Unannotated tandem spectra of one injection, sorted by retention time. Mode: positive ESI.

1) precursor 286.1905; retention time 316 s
95.083 (0.07)
129.052 (0.07)
133.058 (0.11)
134.074 (0.08)
146.061 (0.24)
147.066 (0.16)
174.055 (0.06)
175.062 (0.77)
176.069 (0.10)
184.074 (0.10)
186.057 (1.00)
187.058 (0.34)
188.078 (0.32)
200.074 (0.13)
201.084 (0.13)
202.093 (0.12)
214.081 (0.23)
231.216 (0.07)
247.134 (0.08)
273.093 (0.08)
284.244 (0.06)
284.330 (0.17)

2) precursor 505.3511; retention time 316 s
83.088 (0.02)
93.071 (0.03)
97.066 (0.03)
107.086 (0.05)
109.101 (0.04)
111.115 (0.02)
115.079 (0.02)
135.118 (0.30)
136.122 (0.03)
153.129 (1.00)
154.132 (0.09)
171.140 (0.59)
172.139 (0.05)

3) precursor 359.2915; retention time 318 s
83.049 (0.13)
93.070 (0.23)
95.083 (0.04)
97.068 (0.23)
98.071 (0.10)
101.060 (0.05)
103.056 (0.07)
107.087 (0.05)
108.078 (0.06)
109.101 (0.19)
111.081 (0.08)
135.119 (0.56)
136.112 (0.07)
153.128 (1.00)
154.132 (0.35)
171.141 (0.26)
189.159 (0.07)
224.138 (0.06)
311.294 (0.05)
328.195 (0.05)
344.135 (0.07)
357.312 (0.05)

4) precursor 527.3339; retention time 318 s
98.975 (0.04)
121.070 (0.05)
169.045 (0.13)
180.117 (0.03)
182.995 (0.04)
185.018 (0.03)
187.058 (0.19)
190.151 (0.04)
211.133 (1.00)
212.135 (0.15)
229.145 (0.06)
245.034 (0.04)
245.110 (0.04)
263.025 (0.04)
263.117 (0.05)
272.183 (0.04)
289.219 (0.04)
301.145 (0.03)
305.124 (0.03)
313.107 (0.03)
314.202 (0.03)
317.127 (0.06)
318.124 (0.05)
319.136 (0.04)
323.146 (0.06)
329.154 (0.04)
357.194 (0.85)
358.197 (0.19)
381.261 (0.94)
382.268 (0.23)
383.250 (0.03)
412.215 (0.05)
415.288 (0.04)
434.256 (0.03)
441.753 (0.04)
520.192 (0.03)

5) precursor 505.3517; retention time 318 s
93.069 (0.06)
95.085 (0.03)
97.065 (0.06)
111.084 (0.04)
135.118 (0.30)
136.122 (0.03)
153.129 (1.00)
154.132 (0.09)
163.149 (0.03)
171.140 (0.42)
172.144 (0.04)
181.163 (0.04)
189.153 (0.02)

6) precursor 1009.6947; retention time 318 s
97.089 (0.02)
111.044 (0.02)
125.093 (0.02)
135.116 (0.07)
147.060 (0.03)
153.057 (0.04)
153.130 (0.41)
154.130 (0.03)
171.140 (1.00)
172.143 (0.08)
181.163 (0.02)
189.149 (0.21)
190.149 (0.04)
199.171 (0.03)
239.094 (0.08)
275.113 (0.07)
293.124 (0.09)
299.197 (0.02)
341.270 (0.12)
342.265 (0.03)
359.281 (0.16)
360.292 (0.04)

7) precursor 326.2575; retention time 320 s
111.074 (0.27)
146.961 (0.26)
159.071 (0.86)
160.073 (0.24)
170.065 (0.15)
172.077 (1.00)
173.082 (0.76)
174.078 (0.24)
184.082 (0.29)
185.104 (0.26)
185.912 (0.17)
186.085 (0.34)
187.087 (0.18)
190.054 (0.21)
198.096 (0.53)
199.095 (0.20)
208.080 (0.21)
212.109 (0.18)
224.138 (0.18)
242.152 (0.23)
245.104 (0.24)
267.153 (0.21)
324.234 (0.68)

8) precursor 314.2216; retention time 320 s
120.041 (0.39)
132.045 (0.16)
133.050 (0.18)
146.063 (0.31)
147.067 (0.25)
152.057 (0.21)
156.058 (0.25)
158.066 (0.15)
159.069 (0.15)
163.024 (0.21)
169.160 (0.19)
170.099 (0.78)
171.100 (0.38)
172.072 (0.15)
173.079 (0.18)
174.059 (0.35)
175.065 (1.00)
176.077 (0.22)
183.106 (0.18)
184.070 (0.27)
186.059 (0.85)
188.075 (0.74)
189.080 (0.56)
190.071 (0.17)
199.104 (0.15)
213.112 (0.15)
215.089 (0.15)
225.112 (0.19)
228.116 (0.17)
231.905 (0.15)
240.120 (0.16)
245.104 (0.15)
271.190 (0.17)
272.203 (0.17)
296.203 (0.19)
312.233 (0.80)

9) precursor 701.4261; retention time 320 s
183.175 (0.05)
211.135 (0.11)
212.127 (0.06)
229.070 (0.08)
233.198 (0.08)
239.163 (0.15)
275.119 (0.04)
289.219 (0.04)
315.111 (0.37)
316.111 (0.08)
333.113 (0.17)
334.122 (0.05)
357.202 (0.06)
385.323 (0.07)
393.284 (0.05)
409.294 (1.00)
410.295 (0.24)
411.296 (0.08)
431.126 (0.05)
441.243 (0.05)
486.322 (0.05)
503.240 (0.13)
517.303 (0.06)
531.279 (0.08)
531.402 (0.04)
537.207 (0.06)
555.355 (0.21)
556.355 (0.07)
557.306 (0.08)
574.332 (0.06)

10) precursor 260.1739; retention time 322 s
130.082 (0.12)
133.058 (0.13)
146.066 (0.11)
147.065 (0.14)
175.060 (1.00)
176.068 (0.31)
186.053 (0.30)
189.080 (0.26)
200.106 (0.16)
202.079 (0.05)
216.119 (0.07)
258.170 (0.14)

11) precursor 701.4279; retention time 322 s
139.953 (0.08)
169.052 (0.15)
173.003 (0.10)
188.003 (0.13)
193.124 (0.13)
207.180 (0.10)
211.135 (0.13)
212.136 (0.09)
229.069 (0.11)
229.214 (0.12)
239.165 (0.12)
240.175 (0.09)
253.142 (0.12)
283.127 (0.09)
315.104 (0.78)
316.103 (0.09)
317.124 (0.11)
333.118 (0.32)
334.122 (0.12)
357.203 (0.09)
365.162 (0.09)
385.230 (0.08)
403.371 (0.11)
409.293 (1.00)
410.291 (0.49)
411.283 (0.13)
466.567 (0.13)
498.386 (0.10)
503.241 (0.22)
504.245 (0.11)
526.388 (0.14)
531.271 (0.09)
538.330 (0.10)
555.357 (0.23)
657.098 (0.09)
697.455 (0.10)

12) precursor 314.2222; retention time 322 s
86.098 (0.30)
99.001 (0.22)
130.060 (0.29)
146.058 (0.30)
147.066 (0.29)
159.072 (0.58)
162.057 (0.17)
163.114 (0.25)
172.082 (0.43)
174.056 (0.30)
175.067 (0.96)
176.072 (0.22)
184.073 (1.00)
185.085 (0.70)
186.059 (0.37)
187.060 (0.18)
188.068 (0.49)
192.071 (0.23)
199.095 (0.20)
201.070 (0.18)
202.084 (0.65)
203.081 (0.29)
230.113 (0.23)
243.142 (0.34)
286.213 (0.17)
296.336 (0.33)
312.217 (0.42)
312.708 (0.11)

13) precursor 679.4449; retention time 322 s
71.056 (0.05)
84.090 (0.04)
85.028 (0.10)
109.101 (0.04)
111.042 (0.10)
111.115 (0.08)
115.080 (0.08)
125.096 (0.06)
129.052 (0.04)
135.116 (0.10)
147.066 (0.15)
153.055 (0.17)
153.130 (0.81)
154.132 (0.14)
160.075 (0.04)
163.149 (0.49)
164.152 (0.10)
165.089 (0.04)
171.067 (0.09)
171.139 (1.00)
172.144 (0.16)
179.075 (0.04)
181.160 (0.79)
182.166 (0.13)
183.072 (0.04)
189.080 (0.04)
189.147 (0.06)
193.089 (0.04)
199.171 (0.94)
200.181 (0.08)
201.075 (0.05)
239.094 (0.29)
257.096 (0.05)
275.111 (0.14)
293.127 (0.15)
405.474 (0.04)

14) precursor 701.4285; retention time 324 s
86.030 (0.06)
153.136 (0.06)
165.081 (0.07)
169.048 (0.12)
172.157 (0.07)
201.024 (0.06)
205.011 (0.06)
211.131 (0.15)
212.139 (0.10)
239.167 (0.10)
272.198 (0.07)
299.106 (0.06)
300.160 (0.05)
303.960 (0.05)
305.183 (0.05)
315.110 (0.78)
316.107 (0.09)
333.115 (0.18)
334.121 (0.06)
357.191 (0.05)
381.254 (0.06)
383.248 (0.05)
385.217 (0.09)
409.292 (1.00)
410.300 (0.20)
503.249 (0.13)
504.246 (0.11)
531.280 (0.21)
532.290 (0.07)
555.349 (0.28)
556.368 (0.10)
557.367 (0.06)
570.381 (0.06)
589.305 (0.12)
682.666 (0.06)
699.050 (0.05)

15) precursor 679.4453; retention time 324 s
81.070 (0.03)
83.088 (0.05)
85.028 (0.05)
95.084 (0.03)
97.099 (0.09)
111.052 (0.08)
125.099 (0.03)
129.055 (0.06)
135.117 (0.21)
139.042 (0.03)
139.114 (0.05)
147.067 (0.06)
153.055 (0.09)
153.129 (0.86)
154.133 (0.07)
157.050 (0.04)
159.060 (0.03)
163.150 (0.55)
164.156 (0.07)
171.069 (0.08)
171.139 (0.72)
172.143 (0.09)
181.160 (0.79)
182.160 (0.06)
183.062 (0.04)
189.149 (0.14)
199.171 (1.00)
200.174 (0.06)
201.074 (0.06)
217.184 (0.04)
231.090 (0.04)
239.095 (0.20)
275.113 (0.15)
276.119 (0.03)
282.912 (0.03)
293.127 (0.11)

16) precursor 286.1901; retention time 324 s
146.065 (0.09)
147.065 (0.05)
172.074 (0.05)
174.056 (0.06)
175.064 (1.00)
176.068 (0.13)
184.082 (0.08)
185.086 (0.05)
186.055 (0.57)
187.071 (0.06)
188.073 (0.26)
189.088 (0.11)
196.093 (0.05)
198.093 (0.06)
200.076 (0.04)
201.076 (0.11)
202.101 (0.07)
204.109 (0.06)
216.109 (0.04)
284.332 (0.17)

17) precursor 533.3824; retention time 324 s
85.022 (0.11)
93.069 (0.11)
95.089 (0.08)
97.063 (0.10)
107.086 (0.10)
111.080 (0.07)
121.098 (0.23)
135.117 (0.22)
136.126 (0.07)
137.134 (0.12)
153.128 (1.00)
154.133 (0.09)
155.146 (0.08)
161.136 (0.25)
163.150 (0.35)
171.142 (0.19)
179.143 (0.20)
181.161 (0.91)
182.163 (0.12)
197.166 (0.06)
199.172 (0.16)
200.167 (0.09)
251.047 (0.15)
307.130 (0.05)
363.172 (0.08)
364.163 (0.07)
377.208 (0.06)
409.165 (0.08)
430.213 (0.07)
499.268 (0.06)
531.381 (0.14)

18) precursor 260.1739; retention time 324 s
147.069 (0.13)
148.075 (0.15)
159.068 (0.19)
172.082 (0.14)
174.052 (0.16)
175.066 (1.00)
175.156 (0.16)
176.066 (0.42)
186.066 (0.35)
188.064 (0.22)
189.079 (0.42)
258.153 (0.12)
258.299 (0.16)

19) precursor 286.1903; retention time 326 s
93.061 (0.05)
128.062 (0.07)
134.059 (0.06)
146.063 (0.26)
147.064 (0.15)
148.075 (0.05)
156.076 (0.07)
160.035 (0.05)
170.181 (0.06)
174.051 (0.08)
175.064 (0.69)
176.066 (0.25)
177.067 (0.07)
184.073 (0.06)
186.055 (1.00)
187.067 (0.11)
188.072 (0.48)
189.079 (0.07)
190.080 (0.07)
198.098 (0.04)
198.224 (0.07)
199.095 (0.06)
200.074 (0.05)
201.079 (0.22)
202.089 (0.07)
203.099 (0.07)
284.206 (0.10)
284.337 (0.34)

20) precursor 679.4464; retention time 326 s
83.088 (0.11)
85.028 (0.11)
85.069 (0.10)
87.050 (0.14)
107.086 (0.09)
109.028 (0.09)
111.047 (0.15)
121.069 (0.11)
125.061 (0.09)
129.052 (0.10)
135.117 (0.22)
147.069 (0.11)
151.029 (0.12)
153.056 (0.33)
153.128 (0.63)
163.146 (0.56)
164.139 (0.13)
171.067 (0.15)
171.137 (0.96)
175.071 (0.11)
179.066 (0.11)
181.159 (0.80)
199.172 (1.00)
200.176 (0.28)
217.184 (0.10)
239.094 (0.41)
245.123 (0.14)
257.105 (0.29)
275.114 (0.21)
293.127 (0.13)
369.302 (0.14)
378.918 (0.15)
381.265 (0.23)
551.332 (0.24)
607.375 (0.20)
677.525 (0.10)

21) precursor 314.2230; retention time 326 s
105.071 (0.28)
133.057 (0.19)
143.084 (0.15)
146.065 (0.37)
159.067 (0.23)
172.080 (0.41)
175.065 (0.62)
186.052 (1.00)
188.071 (0.56)
189.079 (0.46)
192.080 (0.15)
200.083 (0.32)
201.078 (0.23)
202.101 (0.16)
203.099 (0.18)
207.051 (0.13)
212.063 (0.18)
214.090 (0.16)
215.098 (0.16)
228.105 (0.23)
245.133 (0.16)
260.064 (0.17)
272.208 (0.63)
273.061 (0.18)
300.072 (0.29)
304.115 (0.29)

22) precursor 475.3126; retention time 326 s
94.066 (0.07)
105.071 (0.07)
153.073 (0.05)
251.049 (1.00)
252.051 (0.11)
269.052 (0.08)
289.153 (0.05)
298.153 (0.08)
307.114 (0.81)
308.116 (0.18)
309.093 (0.07)
311.304 (0.05)
363.175 (0.63)
364.175 (0.09)
365.186 (0.09)
382.188 (0.15)
417.302 (0.06)
473.346 (0.32)

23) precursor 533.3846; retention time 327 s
82.074 (0.07)
91.049 (0.07)
95.085 (0.15)
97.071 (0.07)
98.070 (0.07)
111.115 (0.13)
135.125 (0.19)
136.119 (0.06)
137.136 (0.28)
139.147 (0.06)
143.016 (0.05)
152.151 (0.08)
153.002 (0.07)
153.128 (1.00)
154.136 (0.16)
154.987 (0.05)
156.140 (0.06)
161.136 (0.21)
163.152 (0.20)
164.149 (0.05)
171.140 (0.22)
172.142 (0.23)
179.142 (0.25)
180.151 (0.07)
181.157 (0.21)
182.161 (0.08)
199.173 (0.12)
200.167 (0.06)
349.177 (0.10)
363.170 (0.12)
387.904 (0.09)
417.341 (0.08)
419.218 (0.05)
421.230 (0.06)
531.390 (0.26)
533.389 (0.05)

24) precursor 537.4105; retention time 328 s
83.088 (0.28)
95.077 (0.29)
109.101 (0.25)
135.117 (0.27)
136.126 (0.23)
144.016 (0.28)
153.124 (0.58)
156.962 (0.38)
157.121 (0.24)
163.146 (0.34)
181.155 (0.33)
182.162 (0.32)
186.155 (0.18)
271.127 (0.27)
307.113 (0.42)
345.732 (0.25)
357.184 (0.13)
363.185 (0.24)
364.176 (0.35)
369.209 (0.16)
395.300 (0.18)
419.241 (0.24)
441.217 (0.79)
497.279 (1.00)
535.588 (0.16)

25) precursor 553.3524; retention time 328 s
158.996 (0.10)
166.937 (0.13)
169.052 (0.18)
181.162 (0.22)
187.065 (0.14)
205.030 (0.12)
211.133 (0.88)
212.146 (0.09)
213.131 (0.14)
229.108 (0.08)
237.147 (0.12)
286.178 (0.07)
315.005 (0.09)
357.190 (1.00)
358.178 (0.18)
359.201 (0.09)
363.204 (0.11)
383.212 (0.11)
385.223 (0.10)
407.273 (1.00)
408.286 (0.11)
409.296 (0.23)
410.299 (0.06)
425.836 (0.08)
535.332 (0.08)
550.615 (0.13)
551.348 (0.13)

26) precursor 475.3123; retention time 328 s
147.123 (0.06)
169.003 (0.07)
175.021 (0.06)
205.085 (0.06)
211.088 (0.11)
233.032 (0.07)
234.114 (0.11)
251.047 (1.00)
252.046 (0.21)
269.063 (0.08)
277.153 (0.05)
285.179 (0.10)
296.209 (0.06)
307.109 (0.91)
308.115 (0.23)
310.114 (0.07)
325.129 (0.08)
341.196 (0.09)
362.842 (0.04)
363.172 (0.64)
363.362 (0.05)
364.183 (0.18)
365.187 (0.05)
419.232 (0.06)
427.257 (0.08)
473.348 (0.17)

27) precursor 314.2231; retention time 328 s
146.066 (0.22)
156.013 (0.29)
174.056 (0.27)
175.065 (0.93)
176.060 (0.23)
186.057 (1.00)
188.064 (0.35)
195.104 (0.29)
199.100 (0.26)
200.066 (0.24)
202.092 (0.62)
214.090 (0.34)
228.106 (0.27)
247.926 (0.28)
272.209 (0.26)
300.083 (0.35)
312.189 (0.36)

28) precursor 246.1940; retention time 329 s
147.100 (0.08)
157.097 (0.14)
182.082 (0.13)
216.136 (0.33)
228.135 (0.13)
230.155 (1.00)
231.163 (0.52)
232.157 (0.12)
244.157 (0.11)

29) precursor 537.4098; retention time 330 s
80.055 (0.62)
109.100 (0.34)
135.117 (0.38)
153.131 (1.00)
154.132 (0.47)
163.146 (0.89)
167.147 (0.32)
181.160 (0.76)
182.159 (0.27)
185.156 (0.34)
189.159 (0.41)
199.176 (0.35)
228.193 (0.41)
283.256 (0.39)
308.130 (0.26)
313.129 (0.26)
363.175 (0.49)
369.217 (0.27)
391.176 (0.34)
483.235 (0.30)
494.771 (0.22)
497.285 (0.96)
498.274 (0.36)
502.207 (0.26)

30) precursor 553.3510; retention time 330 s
157.105 (0.09)
169.052 (0.26)
187.078 (0.09)
189.053 (0.17)
211.131 (0.67)
212.130 (0.14)
239.177 (0.10)
241.069 (0.15)
258.156 (0.11)
270.288 (0.09)
272.093 (0.08)
313.141 (0.11)
357.187 (1.00)
358.194 (0.12)
359.109 (0.09)
369.070 (0.09)
383.211 (0.12)
385.198 (0.12)
407.276 (0.63)
408.275 (0.24)
409.077 (0.07)
409.289 (0.53)
410.314 (0.10)
429.302 (0.09)
451.992 (0.12)
497.277 (0.10)
498.386 (0.14)
510.094 (0.08)

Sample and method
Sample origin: Pseudomonas aeruginosa
MS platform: microTOF LC
Extract: ethyl acetate/methanol
Strain: PA14
Genotype: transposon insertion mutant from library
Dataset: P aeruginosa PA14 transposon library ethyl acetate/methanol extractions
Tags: proteomics
